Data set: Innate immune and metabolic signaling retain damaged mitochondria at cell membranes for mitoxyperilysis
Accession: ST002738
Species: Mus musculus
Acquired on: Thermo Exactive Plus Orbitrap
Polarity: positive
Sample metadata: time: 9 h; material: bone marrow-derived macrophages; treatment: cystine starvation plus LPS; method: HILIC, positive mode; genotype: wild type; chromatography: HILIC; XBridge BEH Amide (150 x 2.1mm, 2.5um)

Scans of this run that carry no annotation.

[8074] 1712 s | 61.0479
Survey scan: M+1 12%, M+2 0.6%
(61.0416 18); (61.0479 100)

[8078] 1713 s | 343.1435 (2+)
(74.0600 22); (86.0600 41); (98.0600 13); (139.0025 40); (157.0131 43); (176.0916 21); (221.1242 18); (246.1193 30); (261.0299 8); (263.1457 100)

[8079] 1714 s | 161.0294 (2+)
(87.0440 3); (101.0083 16); (119.0189 100); (120.0194 4); (133.0645 2); (137.0294 32); (143.0352 7); (161.0294 6); (179.0400 6); (179.0569 3)

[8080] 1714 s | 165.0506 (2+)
(57.0701 2); (69.0335 9); (82.9977 1); (96.9951 3); (101.0083 15); (119.0189 76); (124.0242 10); (137.0295 27); (142.0349 100); (160.0454 22)

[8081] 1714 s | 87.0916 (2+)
(53.0389 1); (59.0494 3); (59.0606 3); (60.0446 1); (69.0334 1); (70.0652 53); (87.0916 100)

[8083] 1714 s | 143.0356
(83.0854 1); (97.1012 1); (101.0083 17); (102.0089 7); (119.0189 100); (120.0194 35); (125.0245 3); (137.0294 32); (138.0300 11); (143.0353 24)

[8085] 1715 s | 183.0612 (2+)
(95.0854 3); (101.0084 5); (105.0335 16); (118.0348 5); (119.0189 14); (123.0803 5); (136.0455 3); (142.0349 46); (160.0454 100); (178.0560 22)

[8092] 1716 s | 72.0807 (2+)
(55.0545 3); (57.0576 1); (72.0808 100)

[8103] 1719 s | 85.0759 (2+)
(58.0654 17); (66.9713 2); (67.0544 9); (68.0496 38); (73.5144 1); (85.0760 100); (87.5400 1); (92.1641 2); (92.9164 1); (96.0382 1)

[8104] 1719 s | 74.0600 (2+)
(56.0498 17); (57.0338 27); (74.0600 100)

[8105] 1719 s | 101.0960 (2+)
(53.0026 6); (55.0546 32); (56.0498 9); (57.0702 100); (59.0606 64); (60.0446 15); (72.0808 6); (83.0604 2); (84.0444 5); (119.0190 95)

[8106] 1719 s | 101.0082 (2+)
(53.0025 7); (55.0545 32); (56.0498 12); (57.0702 100); (59.0606 59); (60.0446 13); (72.0808 6); (84.0444 4); (101.0083 14); (119.0189 86)

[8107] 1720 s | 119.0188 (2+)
(59.0606 39); (60.0446 2); (61.0286 2); (82.9976 1); (85.0760 2); (87.0553 10); (91.0542 53); (101.0083 18); (119.0190 100); (137.0295 31)

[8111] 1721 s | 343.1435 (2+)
(74.0600 19); (86.0600 38); (98.0600 12); (139.0026 47); (157.0131 43); (176.0917 21); (221.1243 20); (246.1194 29); (261.0301 10); (263.1458 100)

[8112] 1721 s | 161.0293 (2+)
(87.0440 3); (101.0083 16); (119.0189 100); (120.0194 4); (133.0648 2); (137.0295 31); (143.0354 8); (161.0296 5); (179.0400 7); (179.0571 3)

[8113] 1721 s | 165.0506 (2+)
(69.0336 10); (95.0855 2); (96.9950 3); (101.0083 15); (109.1013 1); (119.0190 82); (124.0243 11); (137.0296 30); (142.0349 100); (160.0454 22)

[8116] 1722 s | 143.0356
(82.9977 1); (97.1011 2); (101.0083 17); (102.0090 7); (119.0189 100); (120.0195 35); (125.0245 3); (137.0295 32); (138.0300 11); (143.0353 23)

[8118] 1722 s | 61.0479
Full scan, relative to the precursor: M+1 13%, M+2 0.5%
(61.0416 18); (61.0479 100)

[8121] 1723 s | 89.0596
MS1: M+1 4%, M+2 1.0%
(58.0291 7); (71.0686 2); (72.0443 2); (72.0808 100); (89.0596 27)

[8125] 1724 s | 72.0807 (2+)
(55.0545 4); (57.0576 1); (72.0808 100)

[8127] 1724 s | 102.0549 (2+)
(56.0498 100); (57.0701 5); (58.0735 5); (59.0606 2); (60.0446 9); (60.0640 2); (74.0600 5); (84.0444 29); (84.0807 2); (102.0550 22)

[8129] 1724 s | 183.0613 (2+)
(95.0855 3); (101.0084 3); (105.0335 15); (119.0189 16); (123.0803 6); (124.0243 5); (137.0295 5); (142.0349 42); (160.0454 100); (178.0560 22)

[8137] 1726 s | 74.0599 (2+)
(56.0498 18); (57.0338 24); (74.0600 100)

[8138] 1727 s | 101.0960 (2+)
(53.0025 8); (55.0546 31); (56.0498 9); (57.0702 100); (59.0606 60); (60.0446 15); (72.0808 6); (83.0603 3); (84.0444 3); (119.0189 89)

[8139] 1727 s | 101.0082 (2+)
(53.0025 6); (55.0545 31); (56.0498 10); (57.0701 100); (59.0606 66); (60.0446 14); (72.0808 6); (84.0444 4); (101.0083 16); (119.0189 91)

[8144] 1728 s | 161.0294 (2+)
(87.0440 4); (101.0083 14); (119.0189 100); (120.0195 4); (137.0295 34); (138.0301 1); (143.0353 7); (161.0295 7); (179.0401 7); (179.0570 3)

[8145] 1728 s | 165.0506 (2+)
(69.0336 8); (81.0699 2); (95.0854 2); (96.9952 3); (101.0083 15); (119.0189 73); (124.0243 10); (137.0296 22); (142.0349 100); (160.0455 23)

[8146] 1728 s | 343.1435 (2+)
(74.0600 19); (86.0600 39); (98.0600 11); (139.0026 44); (157.0131 47); (176.0917 21); (221.1243 19); (246.1193 26); (261.0302 12); (263.1458 100)

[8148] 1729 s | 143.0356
(83.0855 1); (97.1011 1); (101.0083 15); (102.0090 7); (119.0190 100); (120.0195 38); (125.0246 2); (137.0295 31); (138.0301 13); (143.0354 21)

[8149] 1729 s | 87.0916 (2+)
(53.0389 1); (58.0654 1); (59.0494 3); (59.0606 4); (60.0446 1); (69.0336 1); (70.0652 55); (87.0916 100)

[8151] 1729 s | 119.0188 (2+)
(59.0606 40); (60.0446 3); (61.0286 2); (79.0541 2); (85.0759 2); (87.0553 10); (91.0542 53); (101.0083 18); (119.0189 100); (137.0295 34)

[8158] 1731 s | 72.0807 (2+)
(55.0545 4); (57.0576 1); (72.0808 100)

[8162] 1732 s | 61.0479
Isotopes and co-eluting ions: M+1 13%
(61.0416 17); (61.0479 100)

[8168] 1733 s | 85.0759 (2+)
(57.0449 2); (57.0702 2); (58.0654 18); (67.0543 13); (67.1794 2); (68.0496 35); (80.1633 2); (81.3270 2); (85.0760 100); (103.8231 1)

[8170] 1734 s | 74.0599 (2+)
(56.0498 18); (57.0338 27); (74.0600 100)

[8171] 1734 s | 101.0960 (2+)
(53.0025 6); (55.0545 32); (56.0498 10); (57.0701 100); (59.0606 55); (60.0446 12); (72.0808 6); (83.0603 3); (84.0444 3); (119.0189 92)

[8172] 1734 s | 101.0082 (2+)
(53.0025 8); (55.0545 30); (56.0498 10); (57.0701 100); (59.0494 7); (59.0606 51); (60.0446 16); (72.0808 6); (101.0083 14); (119.0189 79)

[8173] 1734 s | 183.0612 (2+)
(95.0854 3); (101.0083 4); (105.0335 13); (118.0348 4); (119.0190 17); (124.0243 4); (136.0455 3); (142.0349 46); (160.0454 100); (178.0560 22)

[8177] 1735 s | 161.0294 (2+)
(87.0440 3); (101.0083 14); (119.0189 100); (120.0194 4); (137.0295 35); (138.0302 2); (143.0352 7); (161.0294 6); (179.0399 8); (179.0568 3)

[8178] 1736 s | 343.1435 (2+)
(74.0600 20); (86.0600 37); (98.0600 13); (139.0025 51); (157.0131 48); (176.0917 22); (221.1242 18); (246.1193 28); (261.0300 14); (263.1458 100)

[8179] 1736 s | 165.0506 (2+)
(69.0335 8); (81.0698 1); (95.0854 1); (96.9952 1); (101.0083 12); (119.0189 72); (124.0243 8); (137.0295 25); (142.0349 100); (160.0454 22)

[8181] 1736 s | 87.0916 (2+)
(53.0389 1); (59.0493 2); (59.0606 5); (70.0652 60); (87.0916 100)

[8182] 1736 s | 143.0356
(82.9975 2); (97.1011 2); (101.0083 17); (102.0090 7); (119.0189 100); (120.0194 35); (125.0246 2); (137.0295 30); (138.0300 11); (143.0353 23)

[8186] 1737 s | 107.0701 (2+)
(58.9914 3); (62.6751 3); (63.0442 6); (67.9323 3); (79.0542 3); (89.0596 100); (91.0542 13); (98.0789 4); (107.0699 6); (116.1986 3)

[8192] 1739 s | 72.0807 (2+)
(55.0545 4); (57.0575 1); (60.5201 1); (72.0807 100)

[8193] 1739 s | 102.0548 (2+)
(56.0498 100); (57.0702 4); (58.0654 2); (58.0735 5); (60.0446 9); (60.0640 1); (74.0600 4); (84.0443 28); (84.0808 2); (102.0549 20)

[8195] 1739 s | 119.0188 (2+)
(59.0606 37); (60.0445 2); (61.0285 2); (79.0542 2); (85.0759 1); (87.0553 7); (91.0542 54); (101.0083 16); (119.0189 100); (137.0294 31)

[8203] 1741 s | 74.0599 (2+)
(56.0498 18); (57.0338 25); (74.0600 100)

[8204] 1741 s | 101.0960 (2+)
(53.0025 7); (55.0545 33); (56.0498 12); (57.0702 99); (59.0606 57); (60.0446 16); (72.0808 7); (83.0602 4); (84.0443 5); (119.0189 100)

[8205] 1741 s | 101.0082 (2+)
(53.0025 7); (55.0545 32); (56.0498 12); (57.0701 100); (59.0606 60); (60.0446 14); (72.0808 6); (84.0444 5); (101.0083 16); (119.0189 99)

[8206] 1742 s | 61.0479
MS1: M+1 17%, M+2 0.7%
(61.0416 17); (61.0479 100)

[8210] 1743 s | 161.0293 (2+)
(87.0441 2); (101.0083 14); (119.0189 100); (120.0195 4); (137.0295 37); (138.0299 1); (143.0353 7); (161.0295 6); (179.0400 7); (179.0569 3)

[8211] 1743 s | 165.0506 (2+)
(57.0701 2); (69.0336 7); (82.9978 1); (101.0083 13); (109.1011 3); (119.0189 74); (124.0242 12); (137.0295 24); (142.0349 100); (160.0454 20)

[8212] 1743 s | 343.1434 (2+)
(74.0600 19); (86.0600 42); (98.0600 11); (139.0026 52); (157.0131 51); (176.0917 20); (221.1242 19); (246.1194 28); (261.0301 15); (263.1458 100)

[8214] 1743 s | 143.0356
(82.9975 1); (97.1012 2); (101.0083 15); (102.0090 6); (119.0190 100); (120.0195 35); (125.0247 2); (137.0295 32); (138.0300 11); (143.0354 24)

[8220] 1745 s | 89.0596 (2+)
(52.9408 1); (55.0545 1); (58.0290 9); (69.0467 1); (71.0684 2); (72.0444 5); (72.0808 100); (79.3740 1); (81.3733 1); (89.0597 39)

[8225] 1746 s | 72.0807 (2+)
(55.0545 5); (57.0575 2); (60.5201 1); (72.0807 100)

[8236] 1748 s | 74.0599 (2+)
(56.0497 19); (57.0337 26); (59.0368 2); (74.0600 100)

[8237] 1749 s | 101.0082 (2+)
(53.0025 6); (55.0545 31); (56.0498 10); (57.0701 93); (59.0494 7); (59.0606 54); (60.0446 13); (72.0807 5); (101.0083 16); (119.0189 100)

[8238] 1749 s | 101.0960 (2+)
(53.0025 8); (55.0545 34); (56.0498 11); (57.0701 100); (59.0606 62); (60.0446 15); (72.0808 7); (83.0602 3); (84.0443 5); (119.0189 99)
